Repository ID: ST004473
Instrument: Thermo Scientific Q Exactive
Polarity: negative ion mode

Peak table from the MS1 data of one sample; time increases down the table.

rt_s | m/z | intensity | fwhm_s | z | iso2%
163 | 377.101 | 4.1e5 | 3 | - | -
163 | 407.148 | 1.5e6 | 3 | - | -
163 | 251.070 | 1.4e6 | 3 | - | -
163 | 379.153 | 1.4e6 | 4 | - | -
163 | 159.066 | 1.2e6 | 9 | - | -
163 | 259.155 | 1.2e6 | 9 | - | -
163 | 395.184 | 1.2e6 | 3 | - | -
163 | 391.152 | 1.2e6 | 3 | - | -
163 | 377.137 | 1.1e6 | 3 | - | -
163 | 351.158 | 1.0e6 | 4 | - | -
163 | 319.096 | 9.8e5 | 3 | - | -
163 | 333.112 | 9.7e5 | 3 | - | -
163 | 281.116 | 9.4e5 | 3 | - | -
163 | 451.174 | 8.3e5 | 3 | - | -
163 | 347.126 | 8.2e5 | 3 | - | -
163 | 449.195 | 8.2e5 | 3 | - | -
163 | 437.195 | 8.0e5 | 3 | - | -
163 | 325.143 | 7.9e5 | 3 | - | -
163 | 435.179 | 7.6e5 | 3 | - | -
163 | 335.163 | 7.1e5 | 2 | - | -
163 | 281.097 | 6.9e5 | 2 | - | -
163 | 375.121 | 6.9e5 | 3 | - | -
163 | 410.201 | 6.8e5 | 5 | - | -
163 | 377.173 | 6.7e5 | 2 | - | -
163 | 283.096 | 6.4e5 | 3 | - | -
163 | 321.075 | 5.9e5 | 3 | - | -
163 | 449.175 | 5.6e5 | 2 | - | -
163 | 337.216 | 5.6e5 | 4 | - | -
163 | 493.222 | 5.4e5 | 2 | - | -
163 | 235.075 | 5.0e5 | 3 | - | -
163 | 339.103 | 4.9e5 | 2 | - | -
163 | 253.067 | 4.8e5 | 2 | - | -
163 | 483.201 | 4.5e5 | 2 | - | -
163 | 433.163 | 4.2e5 | 2 | - | -
163 | 389.137 | 4.1e5 | 2 | - | -
163 | 237.054 | 1.5e6 | 3 | - | -
163 | 337.107 | 1.5e6 | 4 | - | -
163 | 293.117 | 1.5e6 | 4 | - | -
163 | 341.138 | 1.3e6 | 3 | - | -
163 | 305.080 | 1.1e6 | 3 | - | -
163 | 335.091 | 9.9e5 | 4 | - | -
163 | 295.132 | 9.4e5 | 3 | - | -
163 | 439.284 | 9.2e5 | 3 | - | -
163 | 297.092 | 8.2e5 | 3 | - | -
163 | 339.158 | 7.5e5 | 3 | - | -
163 | 237.090 | 6.6e5 | 3 | - | -
163 | 409.200 | 6.4e5 | 2 | - | -
163 | 405.132 | 6.2e5 | 3 | - | -
163 | 353.174 | 5.7e5 | 3 | - | -
163 | 325.106 | 5.5e5 | 4 | - | -
163 | 580.362 | 5.5e5 | 2 | - | -
163 | 291.065 | 5.4e5 | 5 | - | -
163 | 509.253 | 4.9e5 | 2 | - | -
163 | 409.128 | 4.7e5 | 2 | - | -
163 | 295.113 | 4.7e5 | 2 | - | -
163 | 263.106 | 4.7e5 | 3 | - | -
163 | 495.238 | 4.6e5 | 2 | - | -
163 | 477.190 | 4.5e5 | 2 | - | -
164 | 379.117 | 1.4e6 | 4 | - | -
164 | 421.164 | 1.4e6 | 3 | - | -
164 | 465.190 | 1.1e6 | 3 | - | -
164 | 367.153 | 1.0e6 | 4 | - | -
164 | 279.065 | 9.1e5 | 4 | - | -
164 | 437.159 | 8.9e5 | 4 | - | -
164 | 281.080 | 8.7e5 | 3 | - | -
164 | 381.133 | 8.5e5 | 5 | - | -
164 | 571.290 | 7.2e5 | 4 | - | -
164 | 421.199 | 7.0e5 | 2 | - | -
164 | 405.168 | 7.0e5 | 2 | - | -
164 | 469.222 | 6.6e5 | 3 | - | -
164 | 309.075 | 6.2e5 | 4 | - | -
164 | 311.091 | 5.5e5 | 3 | - | -
164 | 425.195 | 5.4e5 | 3 | - | -
164 | 478.295 | 5.1e5 | 3 | - | -
164 | 439.175 | 4.7e5 | 2 | - | -
164 | 316.222 | 4.6e5 | 3 | - | -
164 | 481.185 | 4.2e5 | 3 | - | -
164 | 381.114 | 4.2e5 | 3 | - | -
164 | 321.184 | 3.6e5 | 3 | - | -
164 | 273.171 | 1.3e6 | 5 | - | -
164 | 411.180 | 1.1e6 | 4 | - | -
164 | 524.300 | 1.1e6 | 5 | - | -
164 | 427.170 | 8.8e5 | 3 | - | -
164 | 476.279 | 8.3e5 | 4 | - | -
164 | 481.222 | 7.7e5 | 3 | - | -
164 | 423.143 | 7.5e5 | 4 | - | -
164 | 425.177 | 5.4e5 | 3 | - | -
164 | 495.201 | 4.8e5 | 3 | - | -
164 | 347.091 | 4.8e5 | 3 | - | -
164 | 496.269 | 4.7e5 | 3 | - | -
164 | 620.338 | 4.4e5 | 3 | - | -
164 | 697.358 | 3.5e5 | 3 | - | -
164 | 347.154 | 3.3e5 | 2 | - | -
164 | 816.533 | 8.2e5 | 37 | - | -
164 | 325.087 | 5.6e5 | 4 | - | -
165 | 135.895 | 4.8e5 | 6 | - | -
165 | 818.530 | 4.0e5 | 14 | - | -
165 | 604.319 | 3.7e5 | 3 | - | -
165 | 297.099 | 2.6e5 | 14 | - | -
165 | 840.533 | 6.8e5 | 14 | - | -
